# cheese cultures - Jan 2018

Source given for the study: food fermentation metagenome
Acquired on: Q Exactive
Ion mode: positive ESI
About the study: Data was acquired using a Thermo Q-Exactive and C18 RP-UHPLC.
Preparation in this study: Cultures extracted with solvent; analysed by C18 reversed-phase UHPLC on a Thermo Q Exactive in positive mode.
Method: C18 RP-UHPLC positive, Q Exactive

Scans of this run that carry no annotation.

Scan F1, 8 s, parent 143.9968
122.0192 Th, 64
121.9660 Th, 5
120.9808 Th, 6
120.0235 Th, 31
102.9702 Th, 20
102.0130 Th, 3
97.0076 Th, 10
88.0231 Th, 5
84.9598 Th, 100
79.0180 Th, 8
78.9972 Th, 3
56.9652 Th, 3

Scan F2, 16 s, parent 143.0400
143.0393 Th, 3
120.9808 Th, 7
120.0235 Th, 88
118.9678 Th, 3
113.9637 Th, 3
102.9702 Th, 19
102.0128 Th, 7
97.0282 Th, 2
97.0076 Th, 17
88.0231 Th, 50
84.9597 Th, 100
79.0180 Th, 90
78.9973 Th, 4
72.9373 Th, 3
70.0128 Th, 15
56.9652 Th, 9

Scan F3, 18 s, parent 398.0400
328.8318 Th, 5
320.0033 Th, 7
296.9880 Th, 100
278.9785 Th, 35
227.9700 Th, 5
209.9573 Th, 30
207.0307 Th, 5
202.0021 Th, 15
191.9456 Th, 6
183.9919 Th, 19
146.9960 Th, 5
128.9858 Th, 7
110.9755 Th, 6
94.0459 Th, 4
91.1275 Th, 3

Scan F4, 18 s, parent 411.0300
411.0261 Th, 8
323.9987 Th, 7
296.9879 Th, 100
292.0266 Th, 9
278.9752 Th, 41
227.9662 Th, 6
209.9568 Th, 51
202.0021 Th, 27
200.2433 Th, 7
191.9452 Th, 9
189.0181 Th, 12
183.9914 Th, 28
180.9550 Th, 5
165.0715 Th, 5
128.9849 Th, 6

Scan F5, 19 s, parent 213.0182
208.0133 Th, 26
190.9967 Th, 39
190.0019 Th, 12
189.0171 Th, 13
189.0003 Th, 30
176.9802 Th, 14
174.9852 Th, 13
167.0230 Th, 25
158.0275 Th, 12
149.9610 Th, 25
149.9405 Th, 35
149.0121 Th, 100
146.9611 Th, 62
143.9968 Th, 27
141.0004 Th, 28
131.0015 Th, 35
128.9507 Th, 69
125.9864 Th, 13
88.9686 Th, 11
88.0757 Th, 45
84.9598 Th, 50
56.9652 Th, 11

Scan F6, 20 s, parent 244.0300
244.0309 Th, 6
204.0187 Th, 3
197.0217 Th, 5
179.9940 Th, 10
178.0029 Th, 5
159.9920 Th, 7
155.9948 Th, 11
154.9821 Th, 4
153.9790 Th, 100
151.9839 Th, 3
150.0076 Th, 10
125.0258 Th, 3
124.9530 Th, 4
124.0229 Th, 31
122.0268 Th, 29
122.0074 Th, 56
121.0145 Th, 6
120.0112 Th, 57
84.9596 Th, 5
76.0282 Th, 3
76.0018 Th, 5
74.0238 Th, 55

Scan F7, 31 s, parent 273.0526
250.9386 Th, 16
250.0366 Th, 6
232.9281 Th, 37
232.0264 Th, 69
226.9661 Th, 5
208.9551 Th, 17
204.9333 Th, 9
204.0322 Th, 19
158.9270 Th, 4
153.9997 Th, 4
145.9536 Th, 7
86.0964 Th, 100
84.9596 Th, 7
72.9373 Th, 5

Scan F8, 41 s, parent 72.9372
72.9373 Th, 93
62.9902 Th, 2
57.0577 Th, 27
55.9348 Th, 16
55.0547 Th, 100
53.0390 Th, 2

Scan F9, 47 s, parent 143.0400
143.0396 Th, 3
120.9807 Th, 8
120.0235 Th, 97
118.9683 Th, 2
113.9636 Th, 4
102.9702 Th, 21
102.0129 Th, 7
97.0076 Th, 17
90.9477 Th, 2
88.0231 Th, 22
84.9597 Th, 100
79.0180 Th, 44
78.9971 Th, 5
72.9374 Th, 5
70.0128 Th, 7
56.9652 Th, 5

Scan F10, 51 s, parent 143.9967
125.9861 Th, 2
122.0191 Th, 68
121.9660 Th, 6
120.9808 Th, 7
120.0235 Th, 40
102.9702 Th, 20
102.0130 Th, 2
97.0075 Th, 12
88.0231 Th, 6
84.9597 Th, 100
79.0180 Th, 14
78.9971 Th, 3
70.0128 Th, 3
56.9652 Th, 3

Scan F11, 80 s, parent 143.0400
143.0395 Th, 3
120.9807 Th, 8
120.0235 Th, 90
113.9635 Th, 4
102.9701 Th, 20
102.0129 Th, 6
97.0075 Th, 17
90.9477 Th, 3
88.0231 Th, 24
84.9597 Th, 100
79.0180 Th, 45
78.9971 Th, 4
72.9373 Th, 5
70.0129 Th, 8
56.9652 Th, 6

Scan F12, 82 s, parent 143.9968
122.0191 Th, 75
121.9661 Th, 7
120.9807 Th, 7
120.0235 Th, 40
102.9702 Th, 20
102.0129 Th, 3
97.0076 Th, 13
88.0231 Th, 7
84.9598 Th, 100
79.0180 Th, 12
78.9971 Th, 3
70.0129 Th, 3
56.9653 Th, 3

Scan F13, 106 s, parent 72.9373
72.9374 Th, 100
62.9900 Th, 2
61.0110 Th, 2
60.9581 Th, 2
57.0577 Th, 21
56.0580 Th, 5
56.0500 Th, 2
55.9348 Th, 16
55.0547 Th, 76
53.0390 Th, 2

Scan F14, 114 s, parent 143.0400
143.0395 Th, 3
131.9741 Th, 2
120.9808 Th, 6
120.0236 Th, 97
118.9684 Th, 2
113.9637 Th, 5
102.9702 Th, 20
102.0129 Th, 7
97.0076 Th, 18
90.9476 Th, 4
88.0232 Th, 17
84.9598 Th, 100
79.0180 Th, 32
78.9972 Th, 4
72.9374 Th, 6
70.0128 Th, 4
56.9653 Th, 4

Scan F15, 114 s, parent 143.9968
122.0192 Th, 74
121.9661 Th, 7
120.9807 Th, 7
120.0236 Th, 40
104.0084 Th, 2
102.9702 Th, 20
102.0130 Th, 3
97.0076 Th, 12
88.0231 Th, 4
84.9598 Th, 100
79.0181 Th, 6
78.9972 Th, 3
56.9652 Th, 2

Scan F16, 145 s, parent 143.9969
122.0192 Th, 68
121.9660 Th, 6
120.9808 Th, 7
120.0236 Th, 35
104.0086 Th, 2
102.9702 Th, 19
102.0130 Th, 2
97.0076 Th, 11
88.0231 Th, 9
84.9598 Th, 100
79.0180 Th, 15
78.9972 Th, 3
70.0128 Th, 3
56.9652 Th, 3

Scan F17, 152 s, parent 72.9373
72.9374 Th, 100
62.9900 Th, 5
59.5215 Th, 2
57.0578 Th, 24
56.0580 Th, 8
56.0499 Th, 2
55.9349 Th, 16
55.0547 Th, 92

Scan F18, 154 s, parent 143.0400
143.0396 Th, 3
120.9809 Th, 8
120.0236 Th, 89
113.9638 Th, 4
102.9702 Th, 20
102.0131 Th, 6
97.0076 Th, 17
90.9477 Th, 3
88.0232 Th, 11
84.9598 Th, 100
79.0181 Th, 19
78.9971 Th, 4
72.9374 Th, 5
70.0128 Th, 4
56.9653 Th, 2

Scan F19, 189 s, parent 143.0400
143.0394 Th, 3
120.9806 Th, 6
120.0235 Th, 100
113.9636 Th, 2
102.9701 Th, 17
102.0129 Th, 7
97.0075 Th, 19
88.0231 Th, 13
84.9597 Th, 87
79.0180 Th, 25
78.9971 Th, 4
72.9373 Th, 3
70.0128 Th, 3
56.9653 Th, 4

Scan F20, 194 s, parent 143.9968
125.9861 Th, 2
122.0191 Th, 100
121.9661 Th, 10
121.0272 Th, 2
120.9807 Th, 7
120.0235 Th, 50
104.0085 Th, 2
102.9702 Th, 20
102.0129 Th, 4
97.0075 Th, 16
88.0231 Th, 6
84.9597 Th, 95
79.0180 Th, 10
78.9971 Th, 4
56.9652 Th, 3

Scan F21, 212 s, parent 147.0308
147.0314 Th, 4
142.0253 Th, 14
130.0289 Th, 4
130.0080 Th, 19
128.9719 Th, 2
128.9507 Th, 32
124.0147 Th, 100
123.9642 Th, 72
123.0227 Th, 12
122.0189 Th, 23
120.0233 Th, 15
106.9627 Th, 3
105.9542 Th, 9
97.0076 Th, 45
88.9683 Th, 9
88.9526 Th, 24
78.9973 Th, 10
70.9583 Th, 2
64.9275 Th, 12
55.9348 Th, 4

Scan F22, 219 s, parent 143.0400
143.0392 Th, 4
120.9807 Th, 5
120.0235 Th, 100
102.9702 Th, 13
102.0129 Th, 8
97.0075 Th, 19
88.0231 Th, 25
84.9597 Th, 65
79.0180 Th, 44
78.9972 Th, 4
70.0128 Th, 7
60.9580 Th, 3
56.9652 Th, 4

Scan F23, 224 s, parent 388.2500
371.2278 Th, 16
365.0775 Th, 3
341.7941 Th, 4
283.1748 Th, 3
196.0865 Th, 3
177.1122 Th, 18
133.0858 Th, 62
100.0810 Th, 3
97.8741 Th, 3
89.0597 Th, 100
87.0440 Th, 4

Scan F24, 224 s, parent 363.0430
363.0428 Th, 50
353.0582 Th, 100
335.0493 Th, 27
323.0547 Th, 19
277.0216 Th, 4
232.9272 Th, 5
226.0497 Th, 23
208.0394 Th, 23
198.0558 Th, 6
114.0123 Th, 4
84.9597 Th, 7

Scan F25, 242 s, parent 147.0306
147.0309 Th, 8
142.0255 Th, 15
130.0291 Th, 3
130.0079 Th, 8
128.9507 Th, 13
124.0148 Th, 100
123.9643 Th, 56
123.0228 Th, 13
122.0191 Th, 22
120.0236 Th, 10
105.9541 Th, 6
97.0075 Th, 29
88.9684 Th, 3
88.9527 Th, 15
78.9973 Th, 3
64.9551 Th, 6
64.9277 Th, 9

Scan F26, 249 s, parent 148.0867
148.0866 Th, 100
131.0242 Th, 4
130.9662 Th, 48
130.0288 Th, 8
130.0077 Th, 20
125.9611 Th, 46
124.0145 Th, 18
121.0284 Th, 21
120.0234 Th, 41
107.9503 Th, 35
97.0077 Th, 77
89.9398 Th, 31
88.9527 Th, 42
78.9974 Th, 7
75.9226 Th, 4
72.9372 Th, 5
72.0867 Th, 4
57.9240 Th, 3
56.9599 Th, 4

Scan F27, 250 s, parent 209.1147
209.1146 Th, 45
186.9647 Th, 3
162.0073 Th, 3
149.0596 Th, 5
145.0005 Th, 6
143.9967 Th, 24
126.9894 Th, 3
125.9862 Th, 15
120.9807 Th, 4
102.9702 Th, 16
86.9639 Th, 3
86.9556 Th, 5
85.9631 Th, 9
84.9597 Th, 100

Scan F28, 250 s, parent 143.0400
143.0396 Th, 3
120.9807 Th, 3
120.0235 Th, 73
102.9702 Th, 8
102.0129 Th, 6
97.0076 Th, 14
88.0231 Th, 51
84.9597 Th, 42
79.0180 Th, 100
78.9972 Th, 4
70.0128 Th, 19
60.9581 Th, 4
56.9652 Th, 9

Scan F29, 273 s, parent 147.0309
147.0312 Th, 7
142.0255 Th, 13
130.0078 Th, 3
128.9507 Th, 9
124.0149 Th, 100
123.9643 Th, 51
123.0230 Th, 11
122.0192 Th, 20
120.0237 Th, 6
105.9538 Th, 9
97.0075 Th, 16
88.9526 Th, 10
83.0130 Th, 3
64.9550 Th, 5
64.9276 Th, 10

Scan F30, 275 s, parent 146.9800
146.9803 Th, 4
145.0349 Th, 2
142.0256 Th, 14
130.0080 Th, 3
128.9509 Th, 8
124.0149 Th, 100
123.9643 Th, 49
123.0229 Th, 21
122.0192 Th, 31
120.0237 Th, 3
105.9535 Th, 6
104.9079 Th, 2
97.0077 Th, 15
88.9526 Th, 9
64.9550 Th, 7
64.9275 Th, 7

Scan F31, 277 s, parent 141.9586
131.9741 Th, 2
120.0235 Th, 80
118.9677 Th, 9
113.9635 Th, 4
102.0128 Th, 7
100.0243 Th, 6
97.0075 Th, 14
90.9477 Th, 2
88.0231 Th, 58
79.0180 Th, 100
78.9971 Th, 3
75.1000 Th, 3
72.9374 Th, 4
70.0128 Th, 18
60.9581 Th, 8
60.0447 Th, 3
58.9612 Th, 3
56.9652 Th, 8

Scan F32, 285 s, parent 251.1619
251.1617 Th, 100
232.9283 Th, 8
228.9138 Th, 8
198.9396 Th, 6
89.0597 Th, 23
86.0220 Th, 5
84.9598 Th, 22

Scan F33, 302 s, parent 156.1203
133.9745 Th, 14
133.1042 Th, 24
132.9763 Th, 4
131.9739 Th, 4
130.0628 Th, 3
128.0890 Th, 7
116.0017 Th, 7
115.9640 Th, 43
115.0936 Th, 3
114.9645 Th, 5
113.9636 Th, 7
105.0730 Th, 100
97.9913 Th, 9
93.0367 Th, 7
92.9483 Th, 5
87.0626 Th, 5
77.0419 Th, 12
74.9378 Th, 14
74.0965 Th, 5
73.9378 Th, 3
72.9374 Th, 8
56.9652 Th, 35

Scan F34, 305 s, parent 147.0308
147.0310 Th, 11
142.0251 Th, 15
128.9514 Th, 2
124.0148 Th, 100
123.9643 Th, 71
123.0230 Th, 11
122.0194 Th, 23
120.0235 Th, 2
119.0853 Th, 2
105.9535 Th, 5
97.0075 Th, 11
88.9526 Th, 7
83.0130 Th, 3
64.9552 Th, 3
64.9276 Th, 12

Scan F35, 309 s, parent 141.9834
122.0192 Th, 92
121.9661 Th, 13
120.9808 Th, 2
120.0235 Th, 28
104.0085 Th, 3
102.9701 Th, 7
102.0128 Th, 3
97.0284 Th, 2
97.0076 Th, 11
88.0232 Th, 55
84.9597 Th, 35
81.0143 Th, 3
79.0180 Th, 100
78.9971 Th, 3
70.0128 Th, 18
60.9580 Th, 4
56.9652 Th, 14

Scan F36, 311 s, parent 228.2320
228.2322 Th, 100
181.9506 Th, 8
163.9403 Th, 13
66.8938 Th, 5
56.0338 Th, 5

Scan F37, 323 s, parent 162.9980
145.0647 Th, 12
141.0512 Th, 5
140.9723 Th, 2
140.0296 Th, 54
139.9821 Th, 30
138.0338 Th, 2
123.0799 Th, 7
123.0403 Th, 7
122.0714 Th, 3
122.0191 Th, 3
121.9570 Th, 2
121.0651 Th, 4
118.0347 Th, 34
117.0698 Th, 7
116.9658 Th, 12
100.0243 Th, 100
84.9598 Th, 5
82.0138 Th, 17
80.9452 Th, 4

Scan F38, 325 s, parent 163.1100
163.1116 Th, 23
145.0647 Th, 4
141.0508 Th, 4
140.9722 Th, 4
140.0297 Th, 28
139.9821 Th, 17
135.1163 Th, 3
135.0798 Th, 3
123.0804 Th, 8
123.0402 Th, 12
121.0646 Th, 3
118.0348 Th, 37
116.9659 Th, 7
105.0337 Th, 3
100.0243 Th, 100
82.0139 Th, 16
80.9451 Th, 4

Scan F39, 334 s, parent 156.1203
133.9745 Th, 14
133.1041 Th, 24
132.9756 Th, 4
131.9741 Th, 3
128.0887 Th, 6
121.0678 Th, 4
116.0016 Th, 3
115.9640 Th, 43
115.0934 Th, 4
114.9659 Th, 5
113.9635 Th, 6
105.0729 Th, 100
97.9912 Th, 4
93.0366 Th, 7
92.9481 Th, 5
87.0624 Th, 5
77.0418 Th, 10
74.9377 Th, 13
74.0966 Th, 3
73.9378 Th, 3
72.9373 Th, 7
56.9652 Th, 15

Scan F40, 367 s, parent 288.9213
242.9065 Th, 16
237.9095 Th, 6
224.8982 Th, 4
220.9348 Th, 22
141.8180 Th, 3
129.1660 Th, 3
127.0891 Th, 3
116.0703 Th, 4
106.0863 Th, 4
90.9767 Th, 100
88.0759 Th, 3
56.8996 Th, 3

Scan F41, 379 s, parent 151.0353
138.9799 Th, 9
130.9771 Th, 9
129.9788 Th, 41
117.9596 Th, 11
115.9640 Th, 17
112.9664 Th, 26
112.0180 Th, 17
111.9842 Th, 21
111.9682 Th, 100
111.0202 Th, 30
101.0112 Th, 10
100.0140 Th, 15
98.0071 Th, 30
97.0095 Th, 37
89.0019 Th, 54
88.9684 Th, 18
88.9523 Th, 18
88.0042 Th, 70
71.9521 Th, 69
71.9404 Th, 28
70.9580 Th, 33
70.9420 Th, 53

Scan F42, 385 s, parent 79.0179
79.0213 Th, 100
63.9981 Th, 74
62.0189 Th, 6
61.0110 Th, 23
56.9652 Th, 4
53.0026 Th, 2
52.0186 Th, 3

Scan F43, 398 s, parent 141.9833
120.0235 Th, 2
118.9673 Th, 7
102.0338 Th, 2
88.0231 Th, 46
79.0180 Th, 100
70.0128 Th, 20
56.9652 Th, 9

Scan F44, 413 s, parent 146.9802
146.9801 Th, 8
142.0256 Th, 2
124.0148 Th, 23
123.9643 Th, 100
122.0192 Th, 4
105.9538 Th, 11
92.0182 Th, 4
83.0128 Th, 4
64.9550 Th, 4
64.9276 Th, 16

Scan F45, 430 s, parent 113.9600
113.9635 Th, 3
100.0242 Th, 5
94.0449 Th, 3
91.0009 Th, 3
90.9476 Th, 6
80.0345 Th, 20
72.9373 Th, 17
71.0293 Th, 100
62.0241 Th, 4
59.0608 Th, 4

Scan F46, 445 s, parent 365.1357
365.1357 Th, 100
341.8928 Th, 3
323.1825 Th, 4
318.9250 Th, 4
282.9054 Th, 3
224.9388 Th, 13
206.9288 Th, 13
196.2493 Th, 3
80.9477 Th, 3
63.0012 Th, 2

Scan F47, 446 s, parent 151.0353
138.9799 Th, 11
135.9700 Th, 10
133.9746 Th, 16
129.9788 Th, 9
117.9594 Th, 17
115.9640 Th, 26
112.9666 Th, 14
112.0178 Th, 37
111.9843 Th, 11
111.9683 Th, 24
111.0201 Th, 58
101.0111 Th, 16
100.0143 Th, 26
98.0072 Th, 39
97.0095 Th, 53
89.0019 Th, 74
88.9685 Th, 7
88.0042 Th, 100
71.9520 Th, 27
71.9404 Th, 14
70.9581 Th, 19
70.9420 Th, 11

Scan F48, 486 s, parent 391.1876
391.1878 Th, 100
149.0231 Th, 10
121.8316 Th, 4
65.0526 Th, 4

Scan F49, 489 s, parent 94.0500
83.0373 Th, 2
80.0344 Th, 24
72.0281 Th, 8
71.0293 Th, 100
67.0544 Th, 3
62.0242 Th, 4
54.0342 Th, 18
53.9979 Th, 17
53.0390 Th, 4

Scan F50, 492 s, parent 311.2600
101.0593 Th, 40
79.9406 Th, 33
73.0286 Th, 89
71.0858 Th, 96
57.0704 Th, 100
55.0547 Th, 49

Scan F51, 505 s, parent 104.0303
94.9071 Th, 3
62.9293 Th, 4
60.9580 Th, 4
60.0811 Th, 4
58.0655 Th, 100

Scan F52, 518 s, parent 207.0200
184.0015 Th, 13
165.9909 Th, 7
156.9906 Th, 10
133.9746 Th, 34
116.9726 Th, 4
115.9640 Th, 100
84.9598 Th, 4

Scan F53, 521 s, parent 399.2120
399.2108 Th, 100
353.6747 Th, 4
335.8211 Th, 21
334.8253 Th, 7
330.8174 Th, 4
243.0723 Th, 5
199.0729 Th, 4
184.0729 Th, 4
147.9841 Th, 3
135.9700 Th, 19
133.9747 Th, 16
117.9596 Th, 71
115.9641 Th, 55
76.0792 Th, 3
74.9378 Th, 3
73.0287 Th, 3
64.9301 Th, 3
57.0703 Th, 58

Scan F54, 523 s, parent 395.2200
389.8392 Th, 8
372.2032 Th, 8
354.1945 Th, 11
349.1888 Th, 49
331.8295 Th, 11
331.1777 Th, 100
313.1674 Th, 42
235.8953 Th, 11
209.0836 Th, 14
203.0216 Th, 16
191.0216 Th, 11
189.0055 Th, 60
185.0099 Th, 8
177.0056 Th, 33
174.9901 Th, 43
173.0107 Th, 48
170.9951 Th, 15
158.9951 Th, 32
145.0157 Th, 14
116.9849 Th, 11
116.9721 Th, 26
115.9641 Th, 35

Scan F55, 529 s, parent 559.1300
559.1301 Th, 100
316.7731 Th, 4
173.8647 Th, 4
90.9771 Th, 5
80.9478 Th, 3

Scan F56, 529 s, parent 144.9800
144.9821 Th, 11
121.9661 Th, 100
120.9648 Th, 3
103.9555 Th, 12
62.9294 Th, 18

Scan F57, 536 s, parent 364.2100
364.2148 Th, 21
266.1005 Th, 11
265.0969 Th, 100
253.0964 Th, 10
252.0888 Th, 7
251.0815 Th, 9
80.9481 Th, 2
57.0704 Th, 5

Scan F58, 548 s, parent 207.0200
207.0175 Th, 3
184.0015 Th, 13
165.9909 Th, 8
156.9907 Th, 11
133.9745 Th, 35
116.9726 Th, 4
115.9640 Th, 100

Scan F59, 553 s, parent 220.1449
220.1437 Th, 13
203.0918 Th, 3
179.9855 Th, 16
179.0930 Th, 4
178.9492 Th, 9
178.0969 Th, 7
177.1142 Th, 4
174.9804 Th, 8
173.9437 Th, 4
162.1027 Th, 4
156.9695 Th, 100
155.9744 Th, 9
155.9333 Th, 41
138.9589 Th, 32
137.9229 Th, 22
137.0712 Th, 4
136.0867 Th, 4
131.9742 Th, 8
124.0869 Th, 3
113.9637 Th, 19
90.9477 Th, 3
72.9374 Th, 8

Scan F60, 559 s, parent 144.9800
144.9820 Th, 13
121.9661 Th, 100
120.9648 Th, 2
103.9555 Th, 11
62.9294 Th, 18
